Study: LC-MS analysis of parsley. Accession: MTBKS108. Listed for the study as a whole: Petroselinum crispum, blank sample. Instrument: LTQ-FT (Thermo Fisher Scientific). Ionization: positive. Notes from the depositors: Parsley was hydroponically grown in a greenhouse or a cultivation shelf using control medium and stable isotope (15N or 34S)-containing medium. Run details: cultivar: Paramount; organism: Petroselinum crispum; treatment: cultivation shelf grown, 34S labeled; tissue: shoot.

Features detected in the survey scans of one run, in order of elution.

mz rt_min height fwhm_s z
787.179 36.76 4.5e4 16 1
787.147 36.76 2.2e4 16 1
488.215 36.80 5.0e4 11 1
486.193 36.84 2.7e4 14 -
381.177 36.84 2.6e4 18 1
444.188 36.88 7.2e4 14 1
413.203 36.88 6.0e4 14 1
472.220 36.88 5.0e4 14 1
247.097 36.88 4.1e4 16 1
372.130 36.88 1.7e4 30 1
642.178 36.92 9.5e4 14 -
698.168 36.92 5.6e4 16 1
439.219 36.92 3.4e4 14 1
501.175 36.92 2.5e4 26 1
544.179 36.92 2.3e4 16 1
503.251 36.96 3.8e4 14 1
343.176 36.96 3.6e4 12 1
508.277 37.00 3.6e4 16 1
485.224 37.04 9.8e4 19 1
452.193 37.04 6.4e4 14 1
509.179 37.04 2.7e4 16 1
461.127 37.04 1.6e4 19 -
454.230 37.08 3.0e4 19 -
430.121 37.08 2.1e4 9 -
456.073 37.11 3.8e4 21 1
660.820 37.11 2.3e4 12 2
501.162 37.15 3.5e4 26 1
265.092 37.19 8.8e4 12 1
535.204 37.19 5.9e4 14 1
858.228 37.19 5.2e4 16 1
631.198 37.19 4.2e4 14 2
295.103 37.19 4.2e4 19 1
425.143 37.19 3.0e4 19 1
843.273 37.19 2.6e4 14 1
552.231 37.19 2.5e4 12 1
403.161 37.19 2.3e4 14 1
829.275 37.19 2.2e4 19 1
434.204 37.19 1.7e4 21 -
521.261 37.19 1.6e4 16 1
667.248 37.19 1.6e4 12 1
